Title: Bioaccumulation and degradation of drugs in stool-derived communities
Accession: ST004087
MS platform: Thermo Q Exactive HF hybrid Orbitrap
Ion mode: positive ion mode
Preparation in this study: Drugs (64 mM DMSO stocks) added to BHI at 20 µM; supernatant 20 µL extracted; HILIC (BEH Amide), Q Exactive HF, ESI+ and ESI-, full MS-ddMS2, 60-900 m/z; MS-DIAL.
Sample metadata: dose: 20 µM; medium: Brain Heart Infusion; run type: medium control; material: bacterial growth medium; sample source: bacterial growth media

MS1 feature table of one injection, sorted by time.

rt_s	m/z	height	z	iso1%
25	212.128	6.7e5	-	-
25	148.076	6.6e5	-	-
25	177.102	6.1e5	-	-
25	128.107	6.1e5	-	-
25	228.007	5.6e5	-	-
25	183.102	5.4e5	-	-
25	246.170	5.3e5	-	-
25	185.983	5.2e5	-	-
25	205.097	5.2e5	-	-
25	162.091	5.0e5	-	-
25	181.993	5.0e5	-	-
25	233.128	4.9e5	-	-
25	109.522	4.5e5	-	-
25	246.113	4.4e5	-	-
25	185.092	3.9e5	-	-
26	200.996	3.9e6	-	-
26	116.144	3.4e6	-	-
26	111.020	3.3e6	-	-
26	207.186	3.2e6	-	-
26	110.522	3.1e6	-	-
26	273.181	3.0e6	-	-
26	224.012	2.9e6	-	-
26	326.920	2.9e6	-	-
26	231.113	2.9e6	1	16
26	430.201	2.7e6	-	-
26	210.112	2.7e6	-	-
26	213.160	2.6e6	-	-
26	393.122	2.5e6	1	27
26	181.988	2.5e6	-	-
26	359.819	2.4e6	-	-
26	433.819	2.4e6	-	-
26	354.111	2.3e6	-	-
26	170.118	2.3e6	-	-
26	329.207	2.3e6	-	-
26	207.113	2.0e6	-	-
26	95.061	1.9e6	-	-
26	327.192	1.9e6	-	-
26	195.149	1.9e6	-	-
26	120.045	1.8e6	-	-
26	368.127	1.8e6	-	-
26	317.207	1.8e6	-	-
26	179.118	1.8e6	-	-
26	256.159	1.7e6	-	-
26	356.255	1.7e6	-	-
26	193.134	1.7e6	-	-
26	269.186	1.7e6	-	-
26	285.893	1.7e6	-	-
26	166.097	1.6e6	-	-
26	453.307	1.6e6	-	-
26	261.160	1.5e6	-	-
26	274.274	1.4e6	-	-
26	301.212	1.4e6	-	-
26	178.086	1.3e6	-	-
26	209.128	1.3e6	-	-
26	342.181	1.2e6	-	-
26	350.100	1.2e6	-	-
26	196.133	1.2e6	-	-
26	405.824	1.2e6	-	-
26	60.548	1.1e6	-	-
26	158.118	1.1e6	-	-
26	169.134	1.1e6	-	-
26	130.159	1.1e6	-	-
26	255.207	1.1e6	-	-
26	247.144	1.1e6	-	-
26	183.149	1.1e6	-	-
26	327.919	1.1e6	-	-
26	136.076	1.1e6	-	-
26	311.069	1.0e6	-	-
26	246.863	1.0e6	-	-
26	160.097	9.9e5	-	-
26	88.076	9.5e5	-	-
26	303.904	9.3e5	-	-
26	194.118	9.3e5	-	-
26	505.750	8.9e5	-	-
26	219.174	8.8e5	-	-
26	83.061	8.7e5	-	-
26	190.086	8.7e5	-	-
26	318.792	8.1e5	-	-
26	202.144	8.0e5	-	-
26	212.141	7.7e5	-	-
26	60.549	7.7e5	-	-
26	331.223	7.7e5	-	-
26	191.118	7.6e5	-	-
26	173.092	7.5e5	-	-
26	303.192	7.5e5	-	-
26	71.798	7.5e5	-	-
26	223.144	7.3e5	-	-
26	255.170	7.1e5	-	-
26	309.180	7.0e5	-	-
26	97.065	6.9e5	-	-
26	148.060	6.9e5	-	-
26	384.213	6.3e5	-	-
26	336.202	6.0e5	-	-
26	286.892	5.9e5	-	-
26	299.197	5.6e5	-	-
26	237.124	5.5e5	-	-
26	154.110	5.5e5	-	-
26	283.165	5.4e5	-	-
26	205.017	5.2e5	-	-
26	179.082	5.0e5	-	-
26	269.150	5.0e5	-	-
26	64.297	4.9e5	-	-
26	252.171	4.8e5	-	-
26	216.102	4.8e5	-	-
26	386.080	3.0e6	1	21
26	243.170	2.9e6	-	-
26	158.081	1.5e6	-	-
26	242.244	9.9e5	-	-
26	240.145	9.2e5	-	-
26	427.107	8.7e5	-	-
26	193.097	8.4e5	-	-
26	332.911	8.2e5	-	-
26	175.087	8.1e5	-	-
26	122.060	7.7e5	-	-
26	189.102	6.6e5	-	-
26	64.296	4.4e5	-	-
26	174.076	4.2e5	-	-
26	105.037	3.6e6	-	-
26	91.022	1.7e6	-	-
26	311.196	1.1e6	-	-
26	146.081	7.5e5	-	-
26	61.281	6.8e5	-	-
26	169.061	6.3e5	-	-
26	202.123	6.1e5	-	-
26	326.047	5.5e5	-	-
26	307.900	5.0e5	-	-
26	146.044	3.5e5	-	-
27	125.071	4.3e6	-	-
27	183.113	3.6e6	-	-
27	370.052	2.6e6	-	-
27	120.081	1.3e6	-	-
27	160.076	8.4e5	-	-
27	300.171	8.3e5	-	-
27	186.113	7.0e5	-	-
27	170.081	7.0e5	-	-
27	163.087	5.8e5	-	-
27	130.065	5.6e5	-	-
27	515.982	5.6e5	-	-
27	126.055	5.4e5	-	-
27	107.053	4.8e5	-	-
27	249.123	3.5e5	-	-
27	188.093	3.0e6	-	-
27	108.081	2.0e6	-	-
27	124.076	2.0e6	-	-
27	133.076	1.8e6	-	-
27	268.051	7.0e5	-	-
27	286.155	6.1e5	-	-
27	114.092	4.5e6	-	-
27	122.097	4.4e6	-	-
27	96.045	3.6e6	1	10
27	90.055	3.1e6	-	-
27	220.145	2.8e6	-	-
27	385.926	2.2e6	-	-
27	151.087	1.9e6	-	-
27	116.071	1.8e6	-	-
27	188.074	1.4e6	-	-
27	133.105	1.1e6	-	-
27	379.106	1.1e6	-	-
27	201.991	8.9e5	-	-
27	192.113	8.3e5	-	-
27	171.149	7.7e5	-	-
27	104.071	6.6e5	-	-
27	427.062	5.9e5	-	-
27	150.058	5.9e5	-	-
27	283.022	4.9e5	-	-
27	64.016	4.7e5	-	-
27	170.064	4.1e5	-	-
28	162.066	4.6e6	1	12
28	281.022	3.3e6	-	-
28	326.080	2.0e6	-	-
28	233.103	1.8e6	-	-
28	130.086	1.2e6	-	-
28	61.040	1.2e6	-	-
28	192.102	1.0e6	-	-
28	140.107	1.0e6	-	-
28	198.124	8.0e5	-	-
28	367.106	5.4e5	-	-
28	318.887	5.1e5	-	-
28	336.084	4.4e5	-	-
28	378.931	4.2e5	-	-
28	410.171	3.8e5	-	-
28	167.090	3.8e5	-	-
28	145.955	3.5e5	-	-
28	371.055	3.4e5	-	-
28	241.996	3.3e5	-	-
28	239.995	2.9e6	-	-
28	128.071	2.6e6	-	-
28	138.055	1.9e6	1	10
28	172.956	5.4e5	-	-
28	74.061	4.2e5	-	-
28	147.092	4.1e5	-	-
28	258.006	3.8e5	-	-
28	379.963	3.5e5	-	-
28	147.984	3.3e5	-	-
29	255.076	2.3e6	-	-
29	201.123	1.3e6	-	-
29	239.011	4.9e5	-	-
29	537.536	3.8e5	-	-
29	360.023	3.8e5	-	-
29	386.928	3.3e5	-	-
